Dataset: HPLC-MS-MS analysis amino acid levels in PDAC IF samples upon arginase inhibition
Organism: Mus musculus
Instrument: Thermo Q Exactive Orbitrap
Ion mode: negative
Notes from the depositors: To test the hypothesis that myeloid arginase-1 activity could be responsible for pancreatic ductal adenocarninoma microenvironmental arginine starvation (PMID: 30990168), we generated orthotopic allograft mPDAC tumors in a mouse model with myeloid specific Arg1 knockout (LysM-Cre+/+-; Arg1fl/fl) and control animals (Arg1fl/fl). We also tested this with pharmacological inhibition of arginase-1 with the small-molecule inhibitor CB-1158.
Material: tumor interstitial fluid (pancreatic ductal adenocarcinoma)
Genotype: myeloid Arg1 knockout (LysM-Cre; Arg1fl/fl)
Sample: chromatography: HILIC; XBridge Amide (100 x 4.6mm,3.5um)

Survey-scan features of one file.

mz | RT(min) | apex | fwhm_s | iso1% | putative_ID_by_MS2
339.200 | 3.47 | 1.4e6 | 13 | 19 |
265.148 | 3.50 | 3.1e6 | 13 | 12 |
325.185 | 3.52 | 3.9e6 | 13 | 18 |
134.895 | 3.52 | 3.8e6 | 30 | - |
88.041 | 3.52 | 9.9e5 | 22 | - |
130.087 | 3.55 | 2.0e6 | 30 | - |
155.002 | 3.55 | 1.1e6 | 49 | - |
311.169 | 3.57 | 4.9e6 | 13 | 16 |
297.153 | 3.57 | 2.1e6 | 10 | 15 |
319.231 | 3.57 | 8.3e5 | 11 | 18 |
417.322 | 3.60 | 2.2e7 | 10 | 25 |
156.991 | 3.60 | 6.1e6 | 182 | - |
393.278 | 3.60 | 4.4e6 | 11 | 22 |
305.216 | 3.60 | 2.5e6 | 11 | 16 |
313.079 | 3.60 | 2.4e6 | 19 | - |
128.035 | 3.60 | 1.4e6 | 47 | - | C5H6NO3-
391.262 | 3.60 | 1.0e6 | 13 | 23 |
199.007 | 3.60 | 9.2e5 | 11 | 10 |
437.291 | 3.60 | 8.3e5 | 10 | 31 |
203.002 | 3.60 | 7.9e5 | 11 | 7 |
434.266 | 3.62 | 5.9e6 | 10 | 24 |
415.307 | 3.62 | 5.2e6 | 11 | 22 |
60.017 | 3.62 | 4.7e6 | 6 | 2 |
291.200 | 3.62 | 4.4e6 | 13 | 15 |
413.291 | 3.62 | 3.1e6 | 10 | 22 |
374.245 | 3.62 | 3.0e6 | 11 | 22 |
321.044 | 3.62 | 1.4e6 | 11 | 15 |
389.291 | 3.64 | 3.7e7 | 11 | 22 |
277.184 | 3.64 | 5.7e6 | 13 | 13 |
365.247 | 3.64 | 4.6e6 | 14 | 20 |
410.222 | 3.64 | 1.9e6 | 13 | 22 |
211.134 | 3.64 | 7.4e5 | 11 | 14 |
431.302 | 3.66 | 5.0e6 | 11 | 23 |
407.257 | 3.66 | 2.9e6 | 12 | 21 |
473.218 | 3.69 | 1.2e7 | 12 | 27 |
187.007 | 3.69 | 5.9e6 | 11 | 6 |
61.018 | 3.69 | 3.0e6 | 63 | - |
309.280 | 3.69 | 5.7e5 | 11 | 27 |
188.986 | 3.71 | 2.0e7 | 12 | 6 |
331.264 | 3.71 | 5.0e6 | 11 | 23 |
449.174 | 3.71 | 3.1e6 | 12 | 27 |
329.249 | 3.71 | 2.7e6 | 12 | 24 |
433.318 | 3.71 | 1.7e6 | 11 | 23 |
327.233 | 3.73 | 1.4e7 | 11 | 22 |
305.249 | 3.73 | 5.5e6 | 10 | 22 |
307.264 | 3.73 | 2.3e6 | 11 | 22 |
134.895 | 3.73 | 2.2e6 | 6 | - |
409.273 | 3.73 | 1.6e6 | 11 | 23 |
303.233 | 3.76 | 1.0e8 | 11 | 22 |
281.248 | 3.76 | 5.9e7 | 11 | 20 |
153.019 | 3.76 | 9.0e6 | 11 | 6 |
283.264 | 3.76 | 5.9e6 | 15 | 20 |
339.210 | 3.76 | 3.0e6 | 10 | 20 |
445.187 | 3.76 | 9.6e5 | 11 | 32 |
379.226 | 3.76 | 8.4e5 | 10 | 22 |
363.210 | 3.76 | 8.0e5 | 11 | 23 |
279.233 | 3.78 | 1.5e8 | 10 | 19 |
255.233 | 3.78 | 4.9e7 | 13 | 17 |
172.991 | 3.78 | 3.6e7 | 11 | 6 |
421.156 | 3.78 | 3.8e6 | 10 | 20 |
253.018 | 3.78 | 2.2e6 | 10 | 9 |
445.200 | 3.78 | 1.9e6 | 10 | 17 |
301.217 | 3.78 | 1.8e6 | 11 | 19 |
377.210 | 3.78 | 1.5e6 | 11 | 22 |
361.236 | 3.78 | 1.1e6 | 11 | 22 |
401.210 | 3.78 | 1.0e6 | 12 | 28 |
385.236 | 3.78 | 8.8e5 | 12 | 30 |
315.210 | 3.78 | 8.1e5 | 11 | 20 |
375.221 | 3.78 | 7.6e5 | 11 | 24 |
267.233 | 3.78 | 7.3e5 | 10 | 24 |
252.010 | 3.78 | 5.8e5 | 13 | - |
277.218 | 3.80 | 1.4e7 | 11 | 17 |
89.025 | 3.80 | 6.8e6 | 22 | - |
60.017 | 3.80 | 5.4e6 | 8 | - |
253.217 | 3.83 | 2.7e7 | 13 | 17 |
88.041 | 3.83 | 9.7e5 | 18 | - |
241.217 | 3.83 | 7.6e5 | 11 | 15 |
251.202 | 3.87 | 1.7e6 | 10 | 17 |
347.259 | 3.87 | 7.7e5 | 10 | 22 |
227.202 | 3.90 | 8.3e6 | 10 | 13 |
130.087 | 3.90 | 2.0e6 | 36 | - |
249.186 | 3.90 | 1.9e6 | 10 | 16 |
343.228 | 3.90 | 1.6e6 | 10 | 23 |
121.030 | 3.90 | 9.3e5 | 145 | - |
165.041 | 3.90 | 6.8e5 | 11 | - |
212.002 | 3.92 | 1.1e7 | 11 | 8 |
319.228 | 3.92 | 6.8e6 | 12 | 19 |
225.186 | 3.92 | 4.0e6 | 10 | 14 |
134.895 | 3.92 | 3.9e6 | 13 | - |
136.892 | 3.92 | 1.1e6 | 16 | - |
355.205 | 3.92 | 7.8e5 | 9 | 17 |
144.046 | 3.97 | 1.2e7 | 10 | 8 |
223.170 | 3.97 | 3.2e6 | 12 | 13 |
121.030 | 3.99 | 2.8e6 | 6 | 7 |
199.170 | 3.99 | 1.6e6 | 10 | 11 |
299.259 | 3.99 | 6.0e5 | 10 | 18 |
295.228 | 4.02 | 4.8e6 | 10 | 18 |
197.155 | 4.02 | 1.3e6 | 18 | 11 |
297.244 | 4.02 | 1.0e6 | 15 | 21 |
293.212 | 4.02 | 6.8e5 | 13 | 21 |
269.212 | 4.02 | 6.7e5 | 10 | 16 |
112.986 | 4.04 | 1.0e6 | 4 | - |
112.986 | 4.14 | 2.9e6 | 8 | 2 |
65.014 | 4.14 | 2.2e6 | 24 | - |
88.041 | 4.14 | 1.0e6 | 12 | - |
126.905 | 4.17 | 6.8e6 | 5 | - |
279.197 | 4.17 | 6.7e5 | 12 | 17 |
195.139 | 4.17 | 6.5e5 | 13 | 13 |
89.025 | 4.19 | 7.4e6 | 7 | - |
65.014 | 4.19 | 2.3e6 | 10 | - |
241.181 | 4.19 | 1.5e6 | 12 | 14 |
126.905 | 4.27 | 2.4e7 | 12 | - |
239.165 | 4.27 | 2.6e6 | 10 | 13 |
316.739 | 4.29 | 7.4e5 | 13 | - |
89.025 | 4.34 | 7.6e6 | 12 | - |
88.041 | 4.34 | 1.0e6 | 12 | - |
169.124 | 4.34 | 5.9e5 | 11 | 9 |
155.002 | 4.36 | 1.0e6 | 17 | - |
300.922 | 4.36 | 7.4e5 | 10 | 6 |
157.123 | 4.39 | 9.5e5 | 11 | 9 |
137.025 | 4.39 | 9.2e5 | 13 | 7 |
385.200 | 4.41 | 2.7e7 | 9 | 18 |
60.017 | 4.41 | 4.1e6 | 14 | 1 |
61.018 | 4.41 | 2.6e6 | 45 | - |
65.015 | 4.41 | 2.3e6 | 8 | - |
134.895 | 4.41 | 2.3e6 | 9 | - |
239.033 | 4.41 | 1.5e6 | 9 | 7 |
128.035 | 4.41 | 1.3e6 | 25 | - | C5H6NO3-
215.165 | 4.41 | 1.2e6 | 9 | 10 |
214.988 | 4.41 | 1.1e6 | 11 | 4 |
123.902 | 4.41 | 7.7e5 | 39 | - |
136.892 | 4.41 | 7.2e5 | 9 | - |
213.150 | 4.43 | 2.0e6 | 9 | 11 |
165.092 | 4.48 | 3.4e6 | 7 | 9 |
187.134 | 4.53 | 1.3e6 | 7 | 9 |
333.111 | 4.53 | 1.2e6 | 7 | 14 |
155.002 | 4.53 | 9.5e5 | 6 | - |
89.025 | 4.55 | 9.6e6 | 19 | - |
217.003 | 4.60 | 1.9e6 | 22 | 5 |
82.954 | 4.63 | 6.0e5 | 18 | - |
88.041 | 4.65 | 1.1e6 | 13 | - |
61.988 | 4.65 | 8.5e5 | 40 | - |
89.025 | 4.70 | 9.8e6 | 10 | - |
65.014 | 4.70 | 2.3e6 | 9 | - |
182.046 | 4.70 | 7.1e5 | 18 | 8 |
60.017 | 4.72 | 2.8e6 | 9 | - |
130.087 | 4.72 | 2.1e6 | 39 | - |
116.072 | 4.72 | 1.3e6 | 167 | - | C5H10NO2-
128.035 | 4.72 | 1.3e6 | 57 | - | C5H6NO3-
114.056 | 4.72 | 6.0e5 | 111 | - |
88.041 | 4.75 | 1.2e6 | 7 | - |
89.025 | 4.77 | 9.7e6 | 19 | - |
60.017 | 4.77 | 3.1e6 | 9 | - |
65.014 | 4.77 | 2.6e6 | 4 | - |
61.988 | 4.82 | 2.6e6 | 12 | - |
60.017 | 4.85 | 2.8e6 | 9 | 1 |
65.014 | 4.92 | 2.6e6 | 10 | - |
130.087 | 4.92 | 1.9e6 | 48 | - |
134.895 | 4.92 | 1.7e6 | 7 | - |
89.025 | 5.02 | 7.2e6 | 7 | - |
61.988 | 5.05 | 4.4e6 | 19 | - |
385.200 | 5.07 | 1.1e6 | 15 | 15 |
129.019 | 5.10 | 1.2e6 | 51 | - |
116.973 | 5.10 | 5.8e5 | 23 | - |
61.988 | 5.15 | 6.6e6 | 7 | - |
65.014 | 5.19 | 2.6e6 | 26 | - |
61.988 | 5.22 | 7.3e6 | 12 | - |
134.895 | 5.22 | 4.7e6 | 25 | - |
146.966 | 5.22 | 2.7e6 | 23 | - |
136.892 | 5.22 | 1.6e6 | 23 | - |
209.949 | 5.22 | 1.2e6 | 10 | 12 |
89.025 | 5.24 | 6.1e6 | 7 | - |
236.005 | 5.24 | 4.4e6 | 28 | 6 |
60.017 | 5.24 | 3.0e6 | 9 | - |
155.002 | 5.27 | 1.1e6 | 52 | - |
187.134 | 5.32 | 8.9e5 | 7 | 11 |
129.056 | 5.34 | 1.2e7 | 9 | 7 |
61.018 | 5.34 | 2.3e6 | 12 | - |
303.072 | 5.34 | 7.7e5 | 7 | 11 |
60.017 | 5.41 | 3.0e6 | 10 | - |
114.056 | 5.46 | 5.6e5 | 61 | - |
133.992 | 5.53 | 5.9e5 | 15 | 3 |
261.137 | 5.56 | 3.9e6 | 12 | 12 |
60.017 | 5.56 | 3.2e6 | 12 | - |
135.012 | 5.56 | 1.9e6 | 13 | 4 |
285.182 | 5.56 | 1.5e6 | 13 | 13 |
116.973 | 5.56 | 6.9e5 | 22 | - |
89.025 | 5.61 | 7.3e6 | 29 | - |
254.982 | 5.61 | 3.4e6 | 25 | 5 |
115.040 | 5.68 | 4.9e6 | 17 | 5 |
149.061 | 5.68 | 1.3e6 | 16 | 8 |
289.056 | 5.68 | 1.0e6 | 20 | 11 |
88.041 | 5.68 | 1.0e6 | 7 | - |
242.176 | 5.68 | 7.1e5 | 18 | 13 |
61.018 | 5.73 | 2.1e6 | 6 | - |
130.087 | 5.73 | 1.9e6 | 7 | - |
129.019 | 5.73 | 1.5e6 | 34 | - |
135.045 | 5.75 | 2.2e6 | 18 | 8 |
374.222 | 5.75 | 1.6e6 | 15 | 19 |
141.017 | 5.78 | 1.3e7 | 153 | - |
125.036 | 5.78 | 2.6e6 | 16 | 5 |
188.072 | 5.78 | 1.6e6 | 15 | 10 |
60.017 | 5.80 | 3.2e6 | 7 | 2 |
61.018 | 5.80 | 2.3e6 | 36 | - |
88.041 | 5.80 | 1.0e6 | 7 | - |
65.014 | 5.83 | 3.2e6 | 45 | - |
128.035 | 5.85 | 1.4e6 | 63 | - | C5H6NO3-
159.103 | 5.85 | 9.7e5 | 16 | 8 |
60.017 | 5.88 | 3.0e6 | 6 | - |
416.022 | 5.88 | 7.3e5 | 73 | - |
89.025 | 6.02 | 7.1e6 | 7 | - |
60.017 | 6.02 | 3.3e6 | 4 | - |
487.306 | 6.04 | 6.4e6 | 12 | 25 |
89.025 | 6.07 | 7.8e6 | 9 | - |
233.030 | 6.07 | 3.0e6 | 32 | 8 |
88.041 | 6.09 | 1.0e6 | 9 | - |
209.989 | 6.09 | 6.3e5 | 54 | - |
65.015 | 6.12 | 2.0e6 | 7 | - |
277.060 | 6.14 | 2.8e6 | 9 | 10 |
121.030 | 6.14 | 2.2e6 | 12 | 6 |
80.917 | 6.14 | 8.9e5 | 4 | - |
78.919 | 6.14 | 8.3e5 | 4 | - |
241.083 | 6.14 | 7.6e5 | 10 | 10 |
61.988 | 6.17 | 6.1e5 | 31 | - |
321.009 | 6.19 | 7.6e5 | 10 | 10 |
80.917 | 6.22 | 7.3e6 | 4 | - |
111.020 | 6.24 | 5.3e7 | 12 | 5 |
60.017 | 6.24 | 3.4e6 | 16 | - |
116.072 | 6.24 | 1.3e6 | 32 | - | C5H10NO2-
88.041 | 6.24 | 1.2e6 | 12 | 4 |
89.025 | 6.26 | 1.2e7 | 17 | - |
80.917 | 6.26 | 1.1e7 | 9 | - |
78.919 | 6.26 | 1.0e7 | 9 | - |
252.935 | 6.26 | 5.6e6 | 14 | 5 |
131.071 | 6.29 | 1.1e6 | 9 | 5 |
204.067 | 6.29 | 6.2e5 | 7 | 13 |
261.044 | 6.29 | 6.0e5 | 6 | - |
270.946 | 6.29 | 5.6e5 | 10 | - |
465.166 | 6.31 | 1.3e7 | 9 | 17 |
60.017 | 6.31 | 3.2e6 | 14 | 1 |
172.098 | 6.31 | 1.4e6 | 7 | 7 |
134.895 | 6.31 | 1.2e6 | 6 | - |
202.109 | 6.33 | 5.9e5 | 6 | 9 |
168.067 | 6.36 | 3.0e6 | 11 | 7 |
155.002 | 6.38 | 1.2e6 | 33 | - |
88.041 | 6.38 | 1.1e6 | 30 | - |
306.994 | 6.38 | 9.8e5 | 7 | 10 |
119.017 | 6.38 | 5.7e5 | 97 | - |
263.044 | 6.41 | 3.2e6 | 7 | 8 |
227.067 | 6.41 | 6.2e5 | 9 | 9 |
114.056 | 6.41 | 6.0e5 | 56 | - |
156.991 | 6.43 | 9.2e6 | 137 | 4 |
217.003 | 6.43 | 3.7e6 | 53 | 6 |
65.014 | 6.48 | 2.2e6 | 39 | - |
131.071 | 6.53 | 1.3e6 | 9 | 7 |
291.072 | 6.53 | 9.6e5 | 9 | 13 |
117.056 | 6.55 | 9.7e6 | 9 | 4 |
178.051 | 6.55 | 3.0e6 | 9 | 8 |
111.009 | 6.55 | 7.6e5 | 7 | - |
83.025 | 6.55 | 7.0e5 | 12 | - |
89.025 | 6.57 | 1.8e7 | 19 | - |
61.988 | 6.57 | 1.5e6 | 12 | - |
125.024 | 6.57 | 8.5e5 | 7 | 7 |
85.030 | 6.57 | 6.0e5 | 7 | - |
158.082 | 6.57 | 5.9e5 | 9 | 8 |
87.009 | 6.60 | 3.9e7 | 7 | 3 |
261.025 | 6.60 | 1.1e7 | 10 | 10 |
60.017 | 6.60 | 3.7e6 | 16 | - |
130.087 | 6.60 | 2.2e6 | 78 | 7 |
116.072 | 6.60 | 1.4e6 | 46 | 6 | C5H10NO2-
128.035 | 6.62 | 1.4e6 | 22 | - | C5H6NO3-
208.986 | 6.65 | 2.4e7 | 39 | 7 |
142.999 | 6.65 | 1.7e7 | 29 | 5 |
279.036 | 6.65 | 5.0e6 | 9 | 9 |
61.018 | 6.65 | 2.3e6 | 25 | - |
111.020 | 6.65 | 2.1e6 | 26 | - |
278.052 | 6.65 | 9.0e5 | 9 | 9 |
173.009 | 6.67 | 1.3e7 | 23 | 6 |
226.012 | 6.67 | 5.6e6 | 22 | 6 |
99.009 | 6.67 | 4.5e6 | 17 | 4 |
119.035 | 6.67 | 3.6e6 | 36 | - |
111.009 | 6.67 | 2.5e6 | 17 | 5 |
85.030 | 6.67 | 1.1e6 | 15 | 5 |
129.019 | 6.70 | 5.1e6 | 23 | 6 |
190.036 | 6.70 | 1.5e6 | 19 | 7 |
112.988 | 6.70 | 1.4e6 | 20 | 4 |
71.014 | 6.70 | 1.0e6 | 12 | - |
60.017 | 6.72 | 3.4e6 | 9 | - |
89.025 | 6.74 | 1.9e7 | 7 | - |
347.026 | 6.74 | 7.3e5 | 15 | - |
60.017 | 6.79 | 3.7e6 | 29 | 1 |
71.014 | 6.82 | 1.4e6 | 13 | 3 |
61.988 | 6.82 | 8.7e5 | 14 | - |
61.018 | 6.84 | 2.1e6 | 17 | - |
137.036 | 6.84 | 1.8e6 | 10 | 5 |
166.018 | 6.89 | 1.8e6 | 7 | 3 |
158.989 | 6.89 | 6.7e5 | 110 | 6 |
135.031 | 6.91 | 4.2e7 | 8 | 5 |
89.025 | 6.91 | 2.1e7 | 17 | - |
141.017 | 6.91 | 1.6e7 | 43 | 4 |
156.991 | 6.91 | 1.0e7 | 32 | - |
279.039 | 6.91 | 2.0e6 | 11 | 9 |
243.062 | 6.91 | 1.3e6 | 7 | 9 |
88.041 | 6.91 | 1.1e6 | 16 | - |
112.052 | 6.93 | 1.1e6 | 10 | 5 |
144.067 | 6.96 | 6.0e5 | 11 | 6 |
226.996 | 6.98 | 5.5e7 | 7 | 7 |
134.895 | 6.98 | 4.9e6 | 6 | - |
103.040 | 6.98 | 4.0e6 | 12 | 4 |
136.892 | 6.98 | 1.5e6 | 4 | - |
85.030 | 6.98 | 8.6e5 | 6 | 3 |
171.008 | 6.98 | 6.3e5 | 8 | 7 |
254.015 | 6.98 | 5.6e5 | 24 | 8 |
145.014 | 7.00 | 8.5e5 | 9 | - |
116.973 | 7.00 | 7.2e5 | 13 | - |
108.902 | 7.03 | 2.0e6 | 21 | - |
92.928 | 7.03 | 1.8e6 | 9 | - |
94.925 | 7.03 | 1.1e6 | 21 | - |
130.889 | 7.03 | 8.3e5 | 7 | - |
128.892 | 7.03 | 8.0e5 | 7 | - |
208.935 | 7.03 | 6.4e5 | 7 | - |
110.899 | 7.05 | 1.4e6 | 21 | - |
160.842 | 7.05 | 7.2e5 | 9 | - |
162.839 | 7.05 | 6.2e5 | 9 | - |
124.991 | 7.08 | 9.9e5 | 6 | 2 |
70.946 | 7.13 | 5.8e5 | 8 | - |
117.019 | 7.18 | 2.1e6 | 11 | 4 |
92.928 | 7.18 | 1.6e6 | 8 | - |
145.051 | 7.18 | 1.4e6 | 11 | 5 |
133.052 | 7.18 | 9.9e5 | 12 | - |
94.991 | 7.18 | 6.3e5 | 12 | - |
128.035 | 7.21 | 9.1e6 | 13 | 6 |
141.017 | 7.21 | 2.6e6 | 8 | - |
61.988 | 7.21 | 1.5e6 | 13 | - |
142.051 | 7.21 | 8.5e5 | 13 | - |
267.073 | 7.23 | 1.4e7 | 7 | 10 |
303.050 | 7.23 | 8.9e6 | 6 | 9 |
157.037 | 7.23 | 7.6e6 | 7 | 4 |
132.013 | 7.23 | 4.1e6 | 10 | - |
173.009 | 7.23 | 3.2e6 | 9 | 6 |
191.020 | 7.23 | 2.9e6 | 7 | 6 |
87.009 | 7.23 | 1.8e6 | 34 | - |
300.040 | 7.23 | 1.5e6 | 6 | 8 |
208.935 | 7.23 | 1.4e6 | 7 | - |
147.030 | 7.23 | 1.4e6 | 7 | - |
129.056 | 7.23 | 8.9e5 | 42 | 5 |
210.932 | 7.23 | 5.9e5 | 6 | - |
226.996 | 7.26 | 2.9e7 | 9 | 6 |
208.986 | 7.26 | 5.3e6 | 9 | 6 |
99.009 | 7.26 | 1.9e6 | 9 | - |
226.012 | 7.26 | 1.1e6 | 7 | 11 |
111.009 | 7.26 | 1.0e6 | 9 | - |
145.014 | 7.26 | 9.0e5 | 9 | - |
116.972 | 7.26 | 8.3e5 | 15 | - |
141.017 | 7.28 | 7.0e6 | 7 | - |
218.103 | 7.28 | 6.5e6 | 7 | 10 |
134.895 | 7.28 | 4.0e6 | 7 | - |
201.058 | 7.28 | 3.9e6 | 7 | 6 |
156.991 | 7.28 | 3.5e6 | 8 | - |
89.021 | 7.28 | 2.4e6 | 7 | - |
254.080 | 7.28 | 2.3e6 | 7 | 9 |
203.083 | 7.28 | 1.9e6 | 7 | 12 |
136.892 | 7.28 | 1.2e6 | 8 | - |
200.061 | 7.28 | 9.8e5 | 7 | - |
206.046 | 7.28 | 8.2e5 | 6 | 15 |
174.099 | 7.30 | 7.2e6 | 10 | - |
164.072 | 7.30 | 5.7e6 | 10 | 8 |
171.028 | 7.30 | 2.3e6 | 13 | 5 |
187.002 | 7.30 | 1.4e6 | 13 | 7 |
89.019 | 7.30 | 8.8e5 | 10 | - |
197.808 | 7.30 | 6.4e5 | 7 | - |
103.040 | 7.33 | 5.7e7 | 8 | 4 |
151.026 | 7.33 | 2.9e7 | 11 | 5 |
221.012 | 7.33 | 6.9e6 | 11 | 5 |
137.104 | 7.33 | 4.9e6 | 4 | - |
125.001 | 7.33 | 2.2e6 | 11 | - |
89.003 | 7.33 | 1.8e6 | 6 | - |
89.015 | 7.33 | 1.6e6 | 8 | - |
88.936 | 7.33 | 1.6e6 | 11 | - |
293.033 | 7.33 | 1.2e6 | 8 | - |
162.957 | 7.33 | 9.1e5 | 11 | - |
126.998 | 7.33 | 7.4e5 | 11 | - |
179.056 | 7.35 | 3.1e6 | 10 | 8 |
201.038 | 7.35 | 2.9e6 | 10 | 6 |
130.051 | 7.35 | 2.2e6 | 10 | 6 | C5H8NO3-
146.983 | 7.35 | 1.3e6 | 13 | - |
71.014 | 7.35 | 8.4e5 | 16 | - |
89.025 | 7.37 | 9.0e8 | 7 | 3 |
187.042 | 7.37 | 5.0e7 | 13 | 6 |
217.012 | 7.37 | 2.1e6 | 10 | 5 |
89.417 | 7.37 | 6.7e5 | 9 | - |
88.634 | 7.37 | 6.4e5 | 7 | - |
186.046 | 7.40 | 1.2e7 | 13 | 7 |
241.085 | 7.42 | 1.3e6 | 13 | 10 |
115.021 | 7.42 | 9.2e5 | 15 | - |
89.025 | 7.45 | 6.8e8 | 7 | - |
199.038 | 7.45 | 5.3e6 | 11 | 6 |
157.012 | 7.45 | 8.2e5 | 13 | - |
209.067 | 7.47 | 1.1e6 | 8 | - |
91.004 | 7.47 | 7.3e5 | 10 | - |
